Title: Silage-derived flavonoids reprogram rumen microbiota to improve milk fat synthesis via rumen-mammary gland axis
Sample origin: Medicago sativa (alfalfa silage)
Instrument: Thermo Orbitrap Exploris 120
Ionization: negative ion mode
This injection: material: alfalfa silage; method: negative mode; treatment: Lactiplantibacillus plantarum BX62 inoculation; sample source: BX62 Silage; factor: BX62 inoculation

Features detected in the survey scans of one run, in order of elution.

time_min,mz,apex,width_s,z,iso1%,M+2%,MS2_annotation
4.86,442.295,2.2e7,4,1,28,4,C27H40NO4-
4.86,345.169,1.5e7,8,1,21,3,C20H25O5-
4.87,599.523,8.8e7,3,1,40,9,
4.88,299.258,8.7e8,3,1,20,2,
4.88,677.352,9.1e7,7,1,39,10,C36H53O12-
4.88,335.235,8.4e7,3,1,20,33,
4.88,410.326,6.9e7,4,1,27,4,C24H44NO4-
4.88,239.059,1.3e7,3,-,-,-,
4.88,497.091,1.1e7,3,1,40,54,
4.88,223.027,1.1e7,3,-,-,-,
4.88,315.253,9.6e6,5,1,19,-,C18H35O4-
4.92,358.250,2.8e7,3,1,22,32,
4.92,263.201,4.7e7,3,1,18,2,
4.92,339.253,2.5e7,4,1,22,3,C20H35O4-
4.92,382.295,1.4e7,3,1,25,4,
4.95,543.331,2.0e7,5,1,33,7,C32H47O7-
4.96,275.201,2.7e7,3,1,19,2,
4.98,251.201,9.0e6,3,1,18,-,
4.99,89.024,3.6e7,4,-,-,-,C3H5O3-
5.00,311.294,3.2e7,3,1,21,2,
5.00,809.394,2.5e7,8,1,43,13,C41H61O16-
5.00,389.245,8.5e6,3,1,22,31,
5.02,293.211,1.3e8,4,1,19,2,C18H29O3-
5.02,444.310,3.2e7,4,1,30,5,C27H42NO4-
5.03,287.222,2.4e7,4,1,18,2,C16H31O4-
5.03,313.193,2.2e7,4,-,-,-,
5.03,277.216,1.8e9,4,1,20,2,C18H29O2-
5.03,555.440,3.2e8,3,1,41,9,
5.03,591.259,4.2e7,4,1,41,14,
5.05,100.933,2.0e7,3,-,-,-,
5.05,271.227,3.3e7,3,1,16,2,C16H31O3-
5.05,412.341,1.1e7,4,1,27,-,C24H46NO4-
5.07,243.196,6.2e7,4,1,15,1,C14H27O3-
5.07,766.381,1.5e7,3,1,46,40,
5.09,265.216,1.9e7,3,1,18,2,
5.09,239.059,1.5e7,3,-,-,-,
5.09,223.028,1.1e7,3,-,-,-,
5.09,571.110,3.0e7,3,1,49,67,
5.10,239.201,2.0e7,3,1,16,-,
5.11,437.147,1.5e7,9,1,22,4,
5.11,227.201,1.3e8,3,1,15,1,
5.13,750.386,8.4e7,3,1,46,40,
5.13,777.405,1.3e7,3,1,48,16,
5.14,481.137,1.4e7,5,1,21,3,C19H29O12S-
5.14,253.216,2.5e7,3,1,17,-,
5.14,997.498,2.3e7,2,1,51,16,C50H77O20-
5.15,1027.507,1.6e8,4,1,56,20,
5.15,815.495,8.4e7,5,1,49,23,
5.15,831.490,9.9e6,5,1,46,18,
5.15,491.256,8.3e6,2,2,55,-,
5.16,734.391,1.3e8,3,1,47,40,
5.16,761.410,2.1e7,3,1,49,12,
5.16,365.245,8.8e6,3,1,20,37,
5.18,376.284,2.4e7,4,-,-,-,
5.18,543.283,1.2e7,12,1,27,-,
5.19,279.232,7.7e8,4,1,20,2,
5.19,559.471,1.4e8,2,1,41,8,C36H63O4-
5.19,390.300,8.9e7,3,1,27,4,
5.19,311.167,3.1e7,7,1,19,-,
5.19,315.208,2.8e7,3,1,20,31,
5.19,476.276,1.8e7,7,1,26,5,C23H43NO7P-
5.20,426.276,2.5e7,4,1,26,34,C24H41ClNO3-
5.20,295.227,2.2e7,4,1,19,2,FA 18:2;O; C18H32O3 [M-H]-
5.22,269.211,1.1e7,5,1,19,-,C16H29O3-
5.22,453.295,9.1e6,4,1,26,-,
5.23,241.216,6.7e7,2,1,16,1,C15H29O2-
5.23,257.211,3.0e7,5,1,17,2,C15H29O3-
5.25,305.247,1.0e7,2,1,21,-,
5.26,253.216,8.3e7,3,1,18,1,
5.26,267.232,9.2e6,4,1,19,-,
5.27,645.128,3.0e7,2,1,59,74,
5.27,672.147,1.8e7,3,1,60,43,
5.34,392.315,1.5e7,3,1,27,4,C24H42NO3-
5.34,428.292,1.2e7,2,1,28,30,
5.34,307.203,4.7e7,5,1,17,30,
5.34,424.284,1.4e7,4,1,30,6,
5.34,541.365,8.3e6,5,1,33,8,
5.35,664.550,9.3e6,2,1,45,12,
5.36,271.227,5.9e8,4,1,18,2,C16H31O3-
5.36,255.232,1.6e8,4,1,18,1,
5.36,543.461,1.5e8,3,1,35,7,
5.36,511.471,2.5e7,2,1,37,6,C32H63O4-
5.36,745.500,8.7e6,3,1,41,-,PG 34:2; C40H75O10P [M-H]-
5.36,815.495,1.5e8,4,1,48,23,
5.36,685.479,3.5e7,3,1,40,28,C38H70O8P-
5.36,713.510,1.9e7,3,1,42,-,*OCC(COP(=O)(O)OC)O* with * = 2 chains; 36:2 in total; C40H75O8P [M-H]-
5.36,747.515,1.7e7,3,1,43,14,PG 34:1; C40H77O10P [M-H]-
5.36,711.494,9.1e6,3,1,44,-,
5.37,537.487,8.2e6,3,1,37,11,
5.38,281.247,3.9e7,4,1,19,2,
5.38,269.130,3.3e7,7,1,16,2,
5.39,100.933,4.9e7,22,-,-,-,
5.39,499.256,8.5e6,8,1,26,-,
5.43,327.289,1.3e7,4,1,21,2,C20H39O3-
5.44,719.147,1.8e7,3,1,62,79,
5.44,746.166,1.3e7,3,1,67,51,
5.48,269.248,1.2e7,3,1,17,-,
5.50,368.315,1.2e7,4,1,23,4,C22H42NO3-
5.50,404.292,1.1e7,4,1,24,31,
5.53,325.183,1.9e7,13,1,19,4,
5.53,895.394,1.1e7,12,1,45,-,C44H63O19-
5.57,728.475,1.3e7,3,1,52,16,
5.58,631.488,1.6e7,3,1,40,9,
5.59,604.469,3.5e7,5,1,38,34,
5.61,293.178,2.4e7,13,1,15,5,
5.61,283.263,2.1e7,4,1,20,2,
5.61,517.279,9.7e6,10,1,32,7,C29H41O8-
5.62,793.165,1.1e7,3,1,69,86,
5.65,555.283,1.2e7,15,1,27,-,C25H47O11S-
5.65,837.479,1.0e7,15,-,-,-,
5.75,134.894,8.3e6,6,-,-,-,
5.79,158.975,1.7e8,20,-,-,-,
5.79,100.933,1.3e8,16,-,-,-,
5.79,116.928,2.9e7,21,-,-,-,
5.79,685.479,1.7e7,8,1,43,-,C38H70O8P-
5.79,159.975,1.6e7,21,1,10,-,
5.79,101.933,1.4e7,19,1,6,-,
5.79,713.511,1.2e7,7,1,44,-,*OCC(COP(=O)(O)OC)O* with * = 2 chains; 36:2 in total; C40H75O8P [M-H]-
5.79,156.980,8.5e6,19,1,4,14,
5.79,339.198,1.2e7,9,1,21,5,
5.81,134.894,1.5e7,7,-,-,-,
5.83,89.024,1.8e7,4,-,-,-,C3H5O3-
5.88,89.024,2.5e7,2,-,-,-,C3H5O3-
5.89,271.227,3.2e7,4,1,17,1,C16H31O3-
5.89,277.216,4.2e7,3,1,20,-,C18H29O2-
5.89,299.258,2.8e7,3,1,20,2,
5.89,279.232,2.1e7,4,1,20,2,
5.98,89.024,2.6e7,4,-,-,-,C3H5O3-
